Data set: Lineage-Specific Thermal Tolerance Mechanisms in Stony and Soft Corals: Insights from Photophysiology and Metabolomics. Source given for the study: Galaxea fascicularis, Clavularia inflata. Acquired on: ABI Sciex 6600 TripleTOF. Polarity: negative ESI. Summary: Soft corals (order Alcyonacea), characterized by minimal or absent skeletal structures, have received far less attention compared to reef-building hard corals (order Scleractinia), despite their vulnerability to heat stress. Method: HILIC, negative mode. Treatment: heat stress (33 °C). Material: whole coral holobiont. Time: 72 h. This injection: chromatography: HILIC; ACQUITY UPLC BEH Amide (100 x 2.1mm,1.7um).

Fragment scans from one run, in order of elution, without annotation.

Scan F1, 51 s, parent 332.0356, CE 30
80.9151 : 100
129.0130 : 69
61.9893 : 53
78.9173 : 44
41.9999 : 43
57.9739 : 42
129.0029 : 25

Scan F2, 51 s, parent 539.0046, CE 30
206.9891 : 100
173.0012 : 34
129.0124 : 16
208.9837 : 6
287.1543 : 3
361.1971 : 3
396.2134 : 3
161.9669 : 1
101.0176 : 1
78.9176 : 1
414.2299 : 1

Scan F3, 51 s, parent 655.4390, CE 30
628.4321 : 100
403.2614 : 4
655.4413 : 3

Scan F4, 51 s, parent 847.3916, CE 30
78.9188 : 100
753.5648 : 30
751.5447 : 8
628.4404 : 2
847.3956 : 1
80.9176 : 1

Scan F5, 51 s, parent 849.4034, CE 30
78.9188 : 100
80.9167 : 88
753.5580 : 26
849.3950 : 3
755.5796 : 2

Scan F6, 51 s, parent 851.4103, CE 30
80.9169 : 100
78.9191 : 29
851.4196 : 4
755.5886 : 1

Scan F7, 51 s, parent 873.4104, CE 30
78.9189 : 100
873.4184 : 4
779.5817 : 3
846.5525 : 3
828.5615 : 1
777.5588 : 1

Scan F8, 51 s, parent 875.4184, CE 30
78.9188 : 100
80.9166 : 65
781.5894 : 7
875.4202 : 5
779.5685 : 3

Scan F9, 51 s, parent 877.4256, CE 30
80.9167 : 100
78.9188 : 22
781.5927 : 6
850.5605 : 4

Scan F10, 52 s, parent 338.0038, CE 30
80.9165 : 100
78.9194 : 4
80.9632 : 1

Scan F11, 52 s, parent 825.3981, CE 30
78.9188 : 100
80.9163 : 72
751.5509 : 15
729.5649 : 8
745.4928 : 2
273.1861 : 2
600.3890 : 2
712.2299 : 2
253.0857 : 2
627.4229 : 1
273.1742 : 1

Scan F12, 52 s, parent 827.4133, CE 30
275.2005 : 100
273.1844 : 25
78.9185 : 24
511.2902 : 24
80.9172 : 23
253.0899 : 11
753.5643 : 9
767.4689 : 3
229.1955 : 2
509.2822 : 2
235.0828 : 2
491.2632 : 1

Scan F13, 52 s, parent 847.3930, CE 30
78.9192 : 100
753.5659 : 40
751.5479 : 10
80.9169 : 2
847.4033 : 2

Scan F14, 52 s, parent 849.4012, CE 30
78.9192 : 100
80.9171 : 80
753.5635 : 34
849.4081 : 4
755.5674 : 3

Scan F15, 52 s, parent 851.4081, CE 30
80.9168 : 100
78.9187 : 26
755.5744 : 4
851.4136 : 2

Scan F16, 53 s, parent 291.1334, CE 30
119.0507 : 100
94.0292 : 93
112.0405 : 79
75.0085 : 52
216.0661 : 38
174.0566 : 31
141.0446 : 29
160.0385 : 26
84.0450 : 25
121.0448 : 20
80.9181 : 19
144.0443 : 17
167.0818 : 14
78.9168 : 13
134.0422 : 12
90.0351 : 12
65.9974 : 12
193.1282 : 12
118.0309 : 12
157.0428 : 11
264.1268 : 11
246.0795 : 10
126.0510 : 10
214.0851 : 9
204.1103 : 9
190.0970 : 9
66.0355 : 9
41.0032 : 8
139.1116 : 8
113.0912 : 7
106.0357 : 7
103.0301 : 7
136.0385 : 6
171.0494 : 6
160.0692 : 5
146.0604 : 5

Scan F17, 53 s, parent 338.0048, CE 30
80.9167 : 100
78.9186 : 2

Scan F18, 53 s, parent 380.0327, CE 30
78.9187 : 100
130.0155 : 5
87.0064 : 1

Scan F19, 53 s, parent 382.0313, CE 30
80.9167 : 100
78.9190 : 2
80.6684 : 1

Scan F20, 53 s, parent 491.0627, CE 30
78.9187 : 100
156.0632 : 2
255.2315 : 1
80.9167 : 1
231.0775 : 1

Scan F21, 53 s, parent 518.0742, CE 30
78.9191 : 100
268.0833 : 51
196.0598 : 47
112.0400 : 12
240.0494 : 10
80.9157 : 8
222.0390 : 6
143.0358 : 5
286.0863 : 5
98.0243 : 2
65.9969 : 2
275.0581 : 2
178.0466 : 2
151.0378 : 1
125.0630 : 1

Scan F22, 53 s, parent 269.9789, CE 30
80.9171 : 100

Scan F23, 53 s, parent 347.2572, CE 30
347.2529 : 100
78.9187 : 58
207.1435 : 51
329.2423 : 40
80.9171 : 32
195.1333 : 26
109.0693 : 15
217.1564 : 11
83.0500 : 10
183.1148 : 10
147.1172 : 9
183.0952 : 8
59.0141 : 7
97.0293 : 4

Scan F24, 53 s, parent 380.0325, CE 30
78.9183 : 100
130.0139 : 6
87.0101 : 1
80.9156 : 1

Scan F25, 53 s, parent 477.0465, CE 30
78.9185 : 100
80.9166 : 8

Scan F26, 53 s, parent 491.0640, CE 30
78.9186 : 100
80.9171 : 1
156.0653 : 1

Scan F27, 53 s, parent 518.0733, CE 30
78.9186 : 100
196.0603 : 59
268.0824 : 44
112.0400 : 14
240.0508 : 9
80.9164 : 9
286.0938 : 7
143.0324 : 6
222.0402 : 3
113.0231 : 2
166.0511 : 2
97.0274 : 2
66.0002 : 1

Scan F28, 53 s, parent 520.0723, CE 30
80.9168 : 100
268.0810 : 47
196.0598 : 45
112.0405 : 13
240.0500 : 7
286.0931 : 7
222.0440 : 5
143.0354 : 5
178.0487 : 4
78.9192 : 3
270.0858 : 2
113.0218 : 1

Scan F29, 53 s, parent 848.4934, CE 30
752.5616 : 100
754.5701 : 23
848.5035 : 17
78.9193 : 4
303.2329 : 4
80.9165 : 2

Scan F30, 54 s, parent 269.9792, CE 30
80.9176 : 100

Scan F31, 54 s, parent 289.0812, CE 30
204.0282 : 100
262.0716 : 93
172.0397 : 59
243.0354 : 45
65.9997 : 38
185.0007 : 36
72.9941 : 33
144.0450 : 30
187.0497 : 27
132.0090 : 26
216.0251 : 24
234.0470 : 19
160.0400 : 13
104.0121 : 13
112.0376 : 12
159.0204 : 12
193.1223 : 11
80.9134 : 11
176.0002 : 11
162.0549 : 10
88.0192 : 10
107.0489 : 8
188.0708 : 8
186.0163 : 8
137.9384 : 7
115.0286 : 7
100.0025 : 6
205.0465 : 6
204.0491 : 6
190.0495 : 6
158.0233 : 5
140.0337 : 5
133.0149 : 5
118.0275 : 4
59.0158 : 4
89.0233 : 4

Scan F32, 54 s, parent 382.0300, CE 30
80.9165 : 100
78.9181 : 5
364.2525 : 4
347.2512 : 1
302.1142 : 1
301.8813 : 1
204.0641 : 1

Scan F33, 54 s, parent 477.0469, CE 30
78.9187 : 100
80.9158 : 4
247.0682 : 1
284.2697 : 1

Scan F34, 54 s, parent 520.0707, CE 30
80.9164 : 100
268.0811 : 40
196.0585 : 31
112.0397 : 15
240.0482 : 13
286.0930 : 4
78.9179 : 3
222.0345 : 3
150.0569 : 2
143.0338 : 2
178.0591 : 2
166.0476 : 2
286.0749 : 1
224.0183 : 1
113.0244 : 1
83.0113 : 1

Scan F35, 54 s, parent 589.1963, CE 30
78.9183 : 100
80.9179 : 3
544.3343 : 1

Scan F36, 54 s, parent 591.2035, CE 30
80.9169 : 100
78.9184 : 81
178.8436 : 1

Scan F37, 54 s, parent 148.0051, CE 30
42.0016 : 100

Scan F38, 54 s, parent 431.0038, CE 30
289.0813 : 100
262.0722 : 52
243.0414 : 9
78.9175 : 6
199.0524 : 4
218.0791 : 4
187.0504 : 3
178.0504 : 3
226.0353 : 2
293.1758 : 2
289.1099 : 2
325.1960 : 2
159.0209 : 2
80.9162 : 2
216.0338 : 2
211.1367 : 1
204.0313 : 1
345.2448 : 1
188.0429 : 1
321.2376 : 1

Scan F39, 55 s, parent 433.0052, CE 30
289.0817 : 100
262.0713 : 60
243.0387 : 12
199.0479 : 7
80.9156 : 6
218.0816 : 4
187.0483 : 3
204.0276 : 3
226.0290 : 3
291.0926 : 3
216.0251 : 3
174.0534 : 2
78.9192 : 2
159.0168 : 2
232.0664 : 2
243.0514 : 2
182.0460 : 2
178.0448 : 2
138.0531 : 2
234.0773 : 1
351.0774 : 1
218.0433 : 1

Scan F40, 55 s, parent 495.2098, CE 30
80.9166 : 100
78.9194 : 2
